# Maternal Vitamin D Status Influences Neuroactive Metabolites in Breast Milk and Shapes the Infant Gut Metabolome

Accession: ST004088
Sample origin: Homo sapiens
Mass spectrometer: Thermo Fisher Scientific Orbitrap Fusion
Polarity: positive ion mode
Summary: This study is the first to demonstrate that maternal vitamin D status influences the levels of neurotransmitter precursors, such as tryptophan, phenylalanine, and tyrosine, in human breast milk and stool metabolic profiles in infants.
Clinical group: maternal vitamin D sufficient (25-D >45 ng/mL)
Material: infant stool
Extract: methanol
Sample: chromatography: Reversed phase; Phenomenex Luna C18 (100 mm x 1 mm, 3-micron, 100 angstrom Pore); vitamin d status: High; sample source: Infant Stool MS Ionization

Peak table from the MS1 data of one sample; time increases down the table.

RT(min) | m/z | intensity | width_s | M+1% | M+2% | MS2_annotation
2.04 | 118.0862 | 5.4e6 | 3 | - | - | C5H12NO2+
2.07 | 275.1349 | 3.9e5 | 8 | 10 | - | C10H19N4O5+
2.07 | 339.1760 | 1.9e5 | 8 | 14 | - |
2.08 | 331.1432 | 5.6e5 | 9 | 13 | 5 |
2.08 | 488.3939 | 2.4e5 | 9 | 30 | 5 |
2.08 | 359.1811 | 2.0e5 | 6 | 17 | - |
2.08 | 118.0862 | 7.2e6 | 4 | 5 | - | C5H12NO2+
2.08 | 299.1531 | 4.0e6 | 8 | 12 | 4 | C13H23N4O2S+
2.08 | 121.0647 | 2.5e6 | 6 | 8 | - |
2.08 | 230.1861 | 1.6e6 | 8 | 12 | - |
2.08 | 254.0956 | 7.5e5 | 9 | 13 | 5 | C11H16N3O2S+
2.08 | 144.0589 | 6.7e5 | 9 | 5 | 5 |
2.08 | 224.0977 | 3.2e5 | 8 | 12 | 5 |
2.08 | 159.1492 | 2.4e5 | 7 | 9 | - |
2.09 | 138.0913 | 5.1e5 | 7 | 9 | - | C8H12NO+
2.09 | 300.1374 | 4.2e5 | 8 | 14 | 5 |
2.09 | 128.0531 | 2.2e5 | 6 | - | - |
2.09 | 217.1183 | 1.6e5 | 9 | 12 | - |
2.10 | 150.0804 | 2.8e6 | 8 | 14 | - |
2.10 | 127.5515 | 2.1e6 | 8 | 1 | - |
2.10 | 160.0539 | 3.5e5 | 8 | 6 | 5 |
2.14 | 150.0583 | 8.4e5 | 3 | - | - |
2.16 | 244.0791 | 3.2e5 | 12 | 10 | - |
2.16 | 172.9770 | 2.6e5 | 25 | - | - |
2.16 | 465.1685 | 1.5e5 | 10 | 18 | - |
2.18 | 150.0583 | 1.1e6 | 13 | 5 | 4 |
2.18 | 133.0318 | 3.3e5 | 17 | 5 | 4 |
2.49 | 310.1131 | 2.5e5 | 10 | 14 | - | C11H20NO9+
2.57 | 274.0920 | 3.1e5 | 12 | 12 | - |
2.87 | 150.0583 | 9.4e5 | 11 | - | - |
2.89 | 133.0318 | 3.1e5 | 12 | - | - |
2.92 | 383.0632 | 2.0e5 | 16 | 14 | 24 |
2.92 | 265.0005 | 1.6e5 | 19 | - | - |
2.93 | 147.0652 | 3.5e5 | 23 | 7 | - |
2.93 | 180.0655 | 2.3e5 | 314 | 10 | - | C9H10NO3+
2.93 | 382.0554 | 1.6e5 | 16 | - | - |
2.93 | 124.0393 | 1.1e6 | 2 | - | - |
2.93 | 121.0648 | 8.2e5 | 3 | - | - | C8H9O+
2.93 | 230.1862 | 3.6e5 | 7 | 13 | - |
2.93 | 315.1484 | 2.4e5 | 7 | 15 | 5 |
2.93 | 101.0598 | 2.4e5 | 19 | 6 | - | C5H9O2+
2.95 | 166.0723 | 1.0e6 | 6 | 6 | - |
2.95 | 121.0648 | 9.4e5 | 4 | 8 | - | C8H9O+
2.95 | 113.0346 | 4.9e5 | 6 | 5 | - |
2.95 | 254.0957 | 2.1e5 | 7 | 11 | 5 | C11H16N3O2S+
2.95 | 138.0913 | 2.0e5 | 6 | 9 | - |
2.95 | 331.1433 | 1.9e5 | 7 | 15 | - |
2.95 | 144.0590 | 1.8e5 | 7 | 5 | - |
2.96 | 150.0804 | 7.4e5 | 5 | 14 | - |
2.97 | 124.0393 | 1.5e6 | 5 | 6 | - |
2.97 | 127.5515 | 5.5e5 | 7 | - | - |
2.98 | 129.0546 | 4.5e5 | 14 | 6 | - |
2.98 | 189.0870 | 1.6e5 | 8 | - | - |
2.99 | 299.1535 | 4.4e5 | 9 | - | - | C13H23N4O2S+
2.99 | 187.0577 | 2.9e5 | 44 | - | - |
3.05 | 169.0356 | 4.0e5 | 8 | 5 | - |
3.06 | 137.0457 | 2.3e6 | 3 | - | - |
3.09 | 132.1019 | 8.1e5 | 3 | - | - |
3.14 | 137.0457 | 4.0e6 | 6 | 5 | - |
3.15 | 132.1019 | 2.3e6 | 3 | - | - |
3.19 | 137.0457 | 3.4e6 | 3 | - | - |
3.19 | 318.1195 | 1.9e5 | 10 | 16 | - |
3.22 | 132.1018 | 4.3e6 | 3 | 0 | - |
3.23 | 182.0811 | 3.3e6 | 16 | 10 | 1 | C9H12NO3+
3.23 | 165.0546 | 7.2e5 | 16 | 10 | - |
3.23 | 136.0757 | 5.4e5 | 16 | 9 | - | C8H10NO+
3.25 | 123.0441 | 1.6e5 | 16 | - | - |
3.28 | 292.1026 | 3.3e5 | 13 | - | - | C11H18NO8+
3.28 | 473.1759 | 1.8e5 | 10 | 23 | - |
3.31 | 274.0920 | 3.8e5 | 13 | - | - |
3.34 | 132.1019 | 3.8e6 | 3 | - | - |
3.38 | 132.1018 | 4.6e6 | 3 | - | - |
3.48 | 132.1018 | 6.0e6 | 4 | 6 | - |
3.51 | 132.1018 | 6.1e6 | 5 | 0 | - |
3.57 | 130.0499 | 5.7e5 | 19 | 6 | - |
3.62 | 153.0406 | 1.4e6 | 18 | 5 | - |
3.64 | 132.1018 | 4.7e6 | 11 | - | - | C6H14NO2+
3.94 | 190.0710 | 2.6e5 | 19 | - | - | N-acetyl-dl-glutamic acid, C7H11NO5 [M+H]+
4.03 | 407.9983 | 3.9e5 | 22 | - | - |
4.04 | 409.0060 | 2.0e5 | 21 | 15 | 18 |
4.05 | 290.9797 | 4.8e5 | 24 | 8 | 23 |
4.05 | 218.9586 | 1.7e5 | 29 | 6 | - |
4.27 | 300.1376 | 1.7e5 | 45 | - | - | C13H22N3O3S+
5.22 | 127.0502 | 2.2e5 | 22 | 6 | - |
7.00 | 120.0808 | 1.9e6 | 4 | - | - | C8H10N+
7.02 | 166.0862 | 5.2e6 | 7 | - | - | C9H12NO2+
7.04 | 120.0807 | 2.7e6 | 6 | - | - | C8H10N+
7.07 | 166.0862 | 6.1e6 | 13 | 9 | - | C9H12NO2+
7.10 | 120.0807 | 2.7e6 | 7 | 7 | - | C8H10N+
7.19 | 120.0807 | 2.5e6 | 8 | - | - | C8H10N+
7.49 | 141.9586 | 2.8e5 | 311 | - | - |
7.64 | 183.0513 | 2.9e5 | 19 | 7 | - |
8.05 | 279.1009 | 2.0e5 | 19 | - | - | C10H19N2O5S+
8.61 | 113.9637 | 3.4e5 | 193 | - | - |
8.71 | 286.0856 | 1.7e5 | 15 | - | - | C11H16N3O4S+
8.79 | 167.0562 | 6.4e5 | 13 | 7 | - |
8.89 | 131.0637 | 7.8e5 | 13 | 5 | 4 | C5H11N2S+
8.89 | 158.0779 | 6.5e5 | 12 | 15 | - |
8.89 | 139.0992 | 1.9e5 | 12 | 9 | - |
8.90 | 315.1480 | 2.2e7 | 13 | 13 | 4 |
8.90 | 316.1455 | 1.7e5 | 17 | - | - |
8.94 | 315.1383 | 1.5e5 | 9 | - | - |
9.03 | 286.1218 | 8.2e5 | 12 | 12 | 4 | C12H20N3O3S+
9.26 | 179.0927 | 1.6e5 | 166 | - | - | C8H11N4O+
9.30 | 321.1484 | 5.8e5 | 9 | 31 | - |
9.47 | 387.1692 | 9.0e5 | 13 | 17 | 1 |
9.52 | 286.0854 | 6.8e5 | 9 | 11 | 4 | C11H16N3O4S+
9.54 | 186.0639 | 5.5e5 | 8 | 16 | - |
9.55 | 163.5350 | 5.7e5 | 8 | 13 | - |
9.56 | 326.0626 | 1.7e5 | 8 | 15 | 10 | C13H16N3O3S2+
9.65 | 249.6138 | 1.5e5 | 9 | 26 | - |
9.71 | 113.9637 | 3.8e5 | 75 | - | - |
9.87 | 220.1177 | 1.3e6 | 8 | 10 | 1 | pantothenic acid, C9H17NO5 [M+H]+
9.90 | 195.1227 | 2.1e5 | 61 | - | - |
9.91 | 464.1843 | 1.6e5 | 9 | 28 | 5 |
9.92 | 232.5961 | 2.2e5 | 9 | 22 | - |
9.95 | 146.0600 | 1.6e5 | 10 | - | - |
9.97 | 205.0969 | 4.6e6 | 9 | 12 | 1 | C11H13N2O2+
9.97 | 188.0704 | 4.4e6 | 9 | 12 | 1 |
10.00 | 286.0851 | 1.3e6 | 7 | 11 | 5 | C11H16N3O4S+
10.00 | 287.1055 | 1.3e6 | 8 | 13 | 5 |
10.36 | 113.9637 | 3.7e5 | 73 | - | - |
10.36 | 249.1233 | 2.3e5 | 8 | 14 | - | C13H17N2O3+
10.43 | 197.0669 | 1.5e5 | 7 | 8 | - |
10.48 | 231.0798 | 1.6e5 | 9 | - | - |
10.51 | 416.3731 | 2.8e5 | 175 | 26 | 4 |
10.51 | 281.0992 | 2.9e5 | 8 | 13 | - |
10.55 | 261.1444 | 2.8e5 | 8 | 12 | - |
10.63 | 186.9562 | 3.4e5 | 110 | - | - |
10.64 | 383.1742 | 1.3e6 | 8 | 18 | 5 |
10.65 | 448.1896 | 2.4e5 | 9 | 24 | 5 |
10.69 | 239.1488 | 5.4e5 | 11 | 11 | 2 | C10H23O6+
10.70 | 284.2066 | 5.8e5 | 9 | 14 | 2 |
10.76 | 326.0375 | 5.3e5 | 8 | 11 | 9 |
10.80 | 261.1444 | 3.5e5 | 8 | 12 | - | gamma-Glutamylleucine, C11H20N2O5 [M+H]+
10.88 | 241.1276 | 2.5e5 | 9 | 27 | - |
10.92 | 293.0676 | 1.6e5 | 8 | 33 | - |
10.92 | 600.0914 | 1.6e5 | 7 | 43 | 10 |
10.92 | 244.1041 | 1.6e5 | 8 | - | - |
10.97 | 372.1044 | 4.6e5 | 8 | 16 | 9 |
11.12 | 308.1511 | 2.2e6 | 13 | 30 | - |
11.14 | 287.6562 | 1.5e6 | 15 | 30 | - |
11.14 | 328.2327 | 7.3e5 | 9 | 15 | 2 |
11.14 | 283.1750 | 6.0e5 | 9 | 13 | 2 |
11.14 | 300.2016 | 2.3e5 | 9 | 12 | - |
11.18 | 160.0968 | 1.9e5 | 9 | - | - |
11.19 | 244.1041 | 4.0e5 | 8 | 23 | - |
11.24 | 301.1620 | 2.5e5 | 10 | 32 | - |
11.35 | 186.9562 | 4.0e5 | 45 | - | - |
11.43 | 186.9562 | 4.8e5 | 40 | - | - |
11.48 | 372.2589 | 8.0e5 | 8 | 17 | 2 |
11.48 | 327.2012 | 7.1e5 | 8 | 15 | - | C14H31O8+
11.49 | 344.2278 | 5.3e5 | 8 | 17 | 3 | C14H30O8 [M+NH4]+
11.52 | 128.9508 | 1.5e5 | 414 | - | - |
11.56 | 113.9637 | 3.3e5 | 11 | - | - |
11.62 | 182.1903 | 2.7e5 | 8 | 14 | - |
11.64 | 456.2799 | 1.7e5 | 7 | 19 | 3 |
11.73 | 217.1220 | 1.8e5 | 8 | 23 | - |
11.73 | 312.2168 | 1.7e5 | 8 | 20 | 15 | CAR 10:2, C17H29NO4 [M+H]+
11.74 | 416.2850 | 7.0e5 | 8 | 21 | 4 |
11.74 | 388.2538 | 5.7e5 | 8 | 19 | 2 | C16H34O9 [M+NH4]+
11.75 | 371.2271 | 7.0e5 | 8 | 20 | 2 |
11.79 | 180.1019 | 1.7e5 | 8 | 12 | - |
11.81 | 377.1452 | 2.0e5 | 7 | 17 | - |
11.86 | 302.0801 | 1.9e6 | 7 | 11 | 4 |
11.86 | 500.3060 | 2.3e5 | 7 | - | - |
11.86 | 455.2483 | 1.9e5 | 9 | 22 | - |
11.86 | 472.2747 | 1.7e5 | 9 | 25 | 5 |
11.97 | 415.2534 | 7.4e5 | 8 | 21 | 3 |
11.97 | 432.2798 | 7.2e5 | 8 | 20 | 3 |
11.97 | 460.3111 | 6.4e5 | 8 | 23 | 4 |
12.04 | 307.1437 | 4.9e5 | 9 | 33 | - |
12.06 | 499.2744 | 1.7e5 | 9 | 29 | 7 |
12.06 | 516.3008 | 2.0e5 | 8 | 27 | - |
12.06 | 544.3321 | 1.8e5 | 8 | 25 | 5 |
12.09 | 618.3135 | 2.2e5 | 17 | - | - |
12.11 | 315.1480 | 2.8e6 | 16 | 12 | 4 |
12.11 | 303.1699 | 2.5e6 | 16 | 17 | 1 | C17H23N2O3+
12.12 | 291.1702 | 6.3e5 | 16 | 19 | 1 |
12.12 | 617.3101 | 6.1e5 | 18 | - | - |
12.12 | 327.1483 | 5.5e5 | 16 | 17 | - | C14H23N4O3S+
12.17 | 459.2793 | 7.3e5 | 8 | 22 | 4 |
12.17 | 476.3059 | 6.5e5 | 9 | 23 | 4 |
12.17 | 504.3371 | 5.6e5 | 8 | 26 | 5 |
12.17 | 186.9562 | 4.0e5 | 11 | - | - |
12.26 | 560.3267 | 2.0e5 | 9 | 28 | 6 | C24H50NO13+
12.26 | 543.3004 | 1.6e5 | 9 | 29 | - |
12.36 | 503.3055 | 5.8e5 | 9 | 26 | 6 |
12.36 | 520.3320 | 5.7e5 | 9 | 25 | 5 | C22H50NO12+
12.37 | 234.1335 | 5.3e5 | 15 | 11 | - | C10H20NO5+
12.37 | 548.3633 | 4.1e5 | 9 | 27 | 7 | C24H54NO12+
12.41 | 190.0498 | 4.2e5 | 9 | 11 | - |
12.43 | 205.0794 | 2.0e5 | 9 | 12 | 5 |
12.45 | 391.2248 | 3.8e5 | 10 | 37 | - |
12.53 | 564.3580 | 4.1e5 | 8 | 30 | 7 | C24H54NO13+
12.53 | 592.3892 | 2.8e5 | 8 | 27 | 6 |
12.54 | 413.2378 | 6.8e5 | 11 | 42 | - |
12.54 | 547.3316 | 4.0e5 | 8 | 28 | 5 |
12.54 | 468.2487 | 3.7e5 | 12 | 29 | 5 |
12.56 | 160.0968 | 1.7e5 | 8 | 7 | - |
12.60 | 570.3625 | 7.2e5 | 9 | - | - |
12.60 | 149.0233 | 4.9e5 | 11 | 9 | - |
12.63 | 571.3661 | 2.6e5 | 9 | 21 | 4 |
12.68 | 607.3116 | 1.6e5 | 13 | 39 | - |
12.69 | 435.2508 | 8.0e5 | 11 | 47 | - |
12.69 | 443.7642 | 2.0e5 | 10 | 42 | - |
12.69 | 323.1600 | 6.0e5 | 9 | 17 | 2 | C16H23N2O5+
12.69 | 452.2775 | 2.4e5 | 11 | 41 | - |
12.69 | 608.3842 | 2.3e5 | 9 | 33 | - |
12.69 | 591.3577 | 2.0e5 | 9 | 32 | 7 |
12.71 | 212.1281 | 1.8e5 | 8 | 13 | - | C11H18NO3+
12.75 | 474.2904 | 2.5e5 | 13 | 44 | - |
12.78 | 465.7772 | 2.2e5 | 12 | 46 | - |
12.79 | 457.2638 | 8.9e5 | 12 | 48 | - |
12.85 | 318.1960 | 1.5e5 | 9 | 32 | - |
12.88 | 487.7903 | 2.0e5 | 13 | 17 | - |
12.89 | 496.3035 | 2.2e5 | 17 | 50 | - |
12.90 | 479.2768 | 7.7e5 | 13 | 50 | - |
12.91 | 222.1852 | 2.8e5 | 8 | 15 | - | C14H24NO+
12.94 | 630.2942 | 4.8e5 | 11 | 36 | 6 |
12.99 | 501.2900 | 7.5e5 | 14 | 50 | - |
12.99 | 509.8033 | 2.1e5 | 14 | 48 | - |
12.99 | 518.3166 | 2.6e5 | 13 | 47 | - |
13.01 | 253.1507 | 1.7e5 | 8 | - | - |
13.02 | 179.0637 | 1.7e5 | 12 | 8 | 5 |
13.03 | 167.0703 | 3.2e5 | 7 | 10 | - | C9H11O3+
13.06 | 531.8165 | 1.5e5 | 13 | - | - |
13.06 | 523.3031 | 5.8e5 | 17 | 53 | - |
13.06 | 540.3298 | 2.3e5 | 13 | 50 | - |
13.07 | 591.3157 | 1.7e7 | 9 | 32 | 5 |
13.15 | 562.3427 | 2.2e5 | 16 | 53 | - |
13.16 | 545.3162 | 4.6e5 | 18 | 56 | - |
13.20 | 307.1651 | 1.9e5 | 17 | 17 | - | C16H23N2O4+
13.25 | 567.3291 | 3.8e5 | 17 | 57 | - |
13.25 | 584.3556 | 1.5e5 | 18 | 58 | - |
13.32 | 457.1826 | 1.8e5 | 9 | 24 | - |
13.32 | 589.3420 | 2.5e5 | 17 | 61 | - |
13.37 | 611.3548 | 2.1e5 | 17 | 62 | - |
13.54 | 206.0811 | 8.0e5 | 7 | 12 | - | Indolelactic acid, C11H11NO3 [M+H]+
13.54 | 130.0651 | 2.6e5 | 9 | - | - |
13.60 | 256.1454 | 2.5e5 | 8 | 31 | - |
13.72 | 546.3532 | 1.5e5 | 8 | 51 | 11 | C30H48N3O6+
13.89 | 186.9562 | 4.3e5 | 164 | - | - |
14.06 | 257.1531 | 1.2e6 | 9 | 28 | - |
14.10 | 146.0600 | 1.2e6 | 7 | 9 | - | C9H8NO+
14.11 | 626.3782 | 1.6e5 | 9 | 61 | - |
14.12 | 245.1533 | 1.9e5 | 9 | 30 | - |
14.15 | 319.1650 | 7.4e5 | 8 | 18 | 2 | C17H23N2O4+
14.15 | 432.5973 | 1.9e5 | 10 | - | - |
14.25 | 447.2727 | 2.6e5 | 10 | 75 | - |
14.25 | 461.9480 | 3.7e5 | 10 | 76 | - |
14.27 | 467.6235 | 1.7e5 | 10 | 65 | - |
14.31 | 476.6233 | 4.9e5 | 11 | 12 | - |
14.32 | 482.2989 | 1.7e5 | 10 | 72 | - |
14.34 | 476.9579 | 3.4e5 | 11 | 48 | - |
14.35 | 319.1650 | 7.2e5 | 8 | 19 | - | C17H23N2O4+
14.37 | 491.2988 | 4.9e5 | 10 | 76 | - |
14.38 | 496.9743 | 2.1e5 | 10 | 70 | - |
14.38 | 511.9840 | 1.9e5 | 10 | - | - |
14.42 | 511.6496 | 2.4e5 | 10 | - | - |
14.43 | 505.9741 | 6.3e5 | 10 | 78 | - |
14.45 | 526.3249 | 2.5e5 | 10 | 88 | - |
14.46 | 520.6495 | 7.2e5 | 10 | 82 | - |
14.48 | 535.3247 | 6.6e5 | 10 | 82 | - |
14.49 | 541.0004 | 2.2e5 | 11 | 92 | - |
14.52 | 555.6755 | 2.3e5 | 11 | 80 | - |
14.55 | 183.0780 | 8.4e5 | 8 | - | - | C6H15O4P [M+H]+
14.55 | 550.0001 | 6.6e5 | 10 | 78 | - |
14.55 | 567.0265 | 1.6e5 | 11 | 84 | - |
14.57 | 564.6755 | 6.7e5 | 10 | 18 | - |
14.60 | 565.0098 | 5.6e5 | 10 | 56 | - |
14.60 | 570.3510 | 2.6e5 | 9 | 87 | - |
14.61 | 585.0262 | 2.2e5 | 10 | 82 | - |
14.61 | 596.3771 | 1.5e5 | 10 | 81 | - |
14.61 | 579.3506 | 5.9e5 | 10 | 86 | - |
14.65 | 594.0261 | 4.8e5 | 10 | 84 | - |
14.65 | 599.7015 | 1.6e5 | 11 | 99 | - |
14.68 | 608.7013 | 4.0e5 | 10 | 91 | - |
14.71 | 623.3764 | 3.6e5 | 10 | 85 | - |
14.77 | 638.0517 | 2.1e5 | 11 | 98 | - |
14.78 | 389.2684 | 4.0e5 | 9 | 28 | 3 | C24H37O4+
14.78 | 171.1492 | 3.2e5 | 11 | 11 | - |
14.78 | 407.2791 | 2.0e5 | 8 | 27 | 4 | C24H39O5+
14.78 | 216.2322 | 1.5e5 | 8 | - | - |
14.78 | 371.2579 | 3.6e5 | 9 | 27 | 3 |
14.84 | 589.3009 | 9.2e5 | 12 | 39 | 8 |
14.90 | 148.0869 | 1.7e5 | 12 | 9 | - |
14.92 | 447.2235 | 1.7e5 | 13 | - | - |
14.98 | 251.1641 | 1.6e5 | 8 | 16 | - | C15H23O3+
14.99 | 186.9562 | 3.9e5 | 2 | - | - |
15.11 | 186.9562 | 4.2e5 | 5 | - | - |
15.24 | 186.9562 | 4.3e5 | 7 | - | - |
15.29 | 230.2477 | 8.8e5 | 9 | 15 | 1 | C14H32NO+
15.29 | 186.9562 | 4.2e5 | 6 | - | - |
15.36 | 482.2280 | 2.1e5 | 13 | 30 | - |
15.42 | 154.9902 | 2.2e5 | 307 | - | - |
15.46 | 228.2321 | 2.8e5 | 9 | 16 | - |
15.46 | 371.2578 | 2.2e5 | 8 | 27 | 4 |
15.48 | 136.0215 | 3.5e6 | 6 | - | - |
15.56 | 144.1382 | 2.6e5 | 8 | - | - |
15.60 | 138.0172 | 4.5e5 | 6 | - | - |
15.64 | 136.0214 | 1.1e7 | 11 | 7 | - |
15.67 | 389.2684 | 1.8e5 | 11 | 28 | - | C24H37O4+
15.72 | 136.0215 | 7.6e6 | 8 | - | - |
15.83 | 462.3420 | 5.7e5 | 8 | 26 | 4 |
15.83 | 405.2633 | 3.6e5 | 8 | 26 | 4 | C24H37O5+
15.86 | 136.0215 | 4.3e6 | 6 | - | - |
15.87 | 355.2631 | 1.6e5 | 9 | 28 | 4 |
15.93 | 136.0215 | 3.1e6 | 3 | - | - |
15.97 | 373.2734 | 4.3e5 | 12 | 28 | 4 |
15.98 | 272.2583 | 3.7e5 | 9 | 18 | 1 | C16H34NO2+
16.01 | 337.1981 | 2.4e5 | 9 | 17 | - |
16.02 | 407.2787 | 7.8e5 | 9 | 28 | 4 |
16.02 | 136.0215 | 2.2e6 | 3 | - | - |
16.02 | 389.2678 | 2.1e6 | 8 | 24 | 3 | C24H37O4+
16.02 | 371.2578 | 1.7e5 | 8 | 28 | - |
16.10 | 136.0215 | 1.7e6 | 21 | - | - |
16.12 | 405.2627 | 2.2e6 | 8 | 24 | 3 |
16.12 | 387.2528 | 2.8e5 | 8 | 28 | - |
16.12 | 288.2896 | 2.3e5 | 12 | 20 | - |
16.17 | 607.3116 | 2.1e5 | 11 | 37 | 8 |
16.19 | 318.3001 | 5.4e5 | 8 | 20 | 2 |
16.24 | 303.0583 | 2.7e5 | 87 | - | - |
16.25 | 154.9902 | 2.2e5 | 191 | - | - |
16.30 | 139.0753 | 1.9e5 | 14 | 10 | - |
16.33 | 419.3153 | 1.9e5 | 10 | 31 | 5 |
16.36 | 437.3258 | 1.5e5 | 9 | 31 | 6 | C26H45O5+
16.39 | 286.2736 | 2.3e6 | 11 | 17 | 1 | C17H36NO2+
16.45 | 213.1460 | 5.1e5 | 3 | - | - |
16.45 | 355.2631 | 2.3e5 | 10 | 25 | 3 | C24H35O2+
16.46 | 373.2731 | 1.5e6 | 8 | 25 | 3 |
16.46 | 391.2840 | 5.5e5 | 11 | 28 | - | C24H39O4+
16.49 | 300.2894 | 8.9e5 | 8 | 18 | 2 |
16.49 | 282.2791 | 2.2e5 | 9 | 20 | - | C18H36NO+
16.55 | 213.1460 | 2.0e6 | 10 | 10 | 1 |
16.55 | 290.0810 | 2.1e5 | 8 | 9 | - |
16.55 | 236.2220 | 1.7e5 | 11 | - | - |
16.55 | 191.1641 | 3.2e6 | 9 | 11 | 1 | C10H23O3+
16.55 | 173.1536 | 3.1e5 | 9 | 11 | - |
16.57 | 115.1117 | 3.3e5 | 9 | 8 | - | C7H15O+
16.60 | 552.3346 | 1.8e5 | 8 | 36 | 7 |
16.70 | 353.2469 | 4.5e6 | 8 | 23 | 3 | C24H33O2+
16.70 | 371.2576 | 1.8e6 | 9 | 29 | 4 |
16.71 | 389.2679 | 1.1e7 | 9 | 23 | 3 | C24H37O4+
16.71 | 335.2369 | 6.1e5 | 9 | 27 | 4 |
16.72 | 186.9562 | 3.6e5 | 6 | - | - |
16.73 | 424.3054 | 7.9e5 | 9 | 26 | 4 |
16.73 | 542.2431 | 3.2e5 | 10 | - | - |
16.73 | 370.2047 | 2.3e5 | 9 | 21 | 5 |
16.73 | 434.2386 | 2.0e5 | 7 | 51 | - |
16.73 | 429.2608 | 1.6e5 | 9 | 31 | - |
16.74 | 407.2785 | 2.1e6 | 10 | 25 | 3 | C24H39O5+
16.77 | 302.3052 | 6.2e5 | 9 | 20 | 2 |
16.85 | 387.2525 | 1.3e6 | 8 | 26 | 2 |
16.85 | 369.2424 | 3.7e5 | 9 | 27 | - |
16.88 | 422.2897 | 1.6e5 | 9 | - | - |
16.89 | 405.2632 | 5.9e5 | 9 | - | - | C24H37O5+
16.89 | 186.9562 | 4.5e5 | 11 | - | - |
16.92 | 406.2666 | 1.7e5 | 9 | 12 | - |
16.98 | 490.3521 | 2.3e5 | 8 | 38 | 6 | C29H48NO5+
17.06 | 300.2892 | 3.5e6 | 9 | 17 | 2 |
17.07 | 186.9562 | 4.9e5 | 10 | - | - |
17.11 | 186.9562 | 4.8e5 | 2 | - | - |
17.17 | 373.2735 | 3.2e5 | 9 | 25 | 3 |
17.18 | 409.2946 | 2.0e5 | 8 | - | - |
17.27 | 186.9562 | 5.2e5 | 10 | - | - |
17.27 | 192.1383 | 1.7e5 | 8 | 14 | - | C12H18NO+
17.40 | 181.1223 | 1.9e5 | 9 | 11 | - |
17.43 | 158.9613 | 4.9e5 | 619 | - | - |
17.47 | 284.2947 | 2.7e5 | 13 | 21 | - |
17.47 | 169.9773 | 1.7e5 | 644 | 6 | - |
17.47 | 314.3052 | 3.2e5 | 10 | 21 | 3 | C19H40NO2+
17.64 | 355.2626 | 5.9e6 | 10 | 24 | 3 | C24H35O2+
17.65 | 373.2729 | 1.4e7 | 10 | 25 | 3 |
17.66 | 391.2834 | 2.4e6 | 10 | 24 | 3 | cholic acid, C24H40O5 [M+H-H2O]+
17.66 | 371.2575 | 9.1e5 | 10 | 30 | 9 |
17.66 | 426.3209 | 8.4e5 | 11 | 28 | 4 | cholic acid, C24H40O5 [M+NH4]+
17.66 | 244.6378 | 1.7e5 | 11 | 27 | - |
17.66 | 454.3521 | 1.5e5 | 9 | 27 | - |
17.67 | 389.2683 | 4.6e5 | 10 | 27 | 2 | C24H37O4+
17.69 | 407.2789 | 1.6e5 | 11 | 26 | - |
17.73 | 158.1539 | 3.2e5 | 10 | 10 | - |
17.75 | 284.3311 | 3.1e5 | 9 | - | - | C19H42N+
17.88 | 186.9562 | 4.9e5 | 9 | - | - |
17.93 | 400.3418 | 5.3e5 | 9 | 27 | - | CAR 16:0, C23H45NO4 [M+H]+
17.95 | 186.9562 | 5.1e5 | 3 | 5 | - |
18.14 | 186.9562 | 5.0e5 | 11 | - | - |
18.18 | 593.3324 | 3.6e5 | 12 | 37 | 8 | C33H45N4O6+
18.20 | 186.9562 | 5.0e5 | 4 | - | - |
18.26 | 426.3575 | 1.6e5 | 11 | 30 | 5 | CAR 18:1, C25H47NO4 [M+H]+
18.29 | 186.9562 | 5.0e5 | 5 | - | - |
18.37 | 186.9562 | 5.0e5 | 4 | 3 | - |
18.46 | 186.9562 | 5.0e5 | 6 | - | - |
18.50 | 186.9562 | 4.9e5 | 4 | - | - |
18.68 | 186.9562 | 4.9e5 | 33 | - | - |
18.73 | 139.9879 | 1.9e5 | 122 | - | - |
18.77 | 190.1339 | 1.9e5 | 11 | - | - |
18.81 | 209.1536 | 1.8e5 | 16 | 15 | - |
18.81 | 565.4137 | 1.7e5 | 9 | 36 | - |
18.82 | 283.2108 | 6.3e5 | 10 | 35 | - |
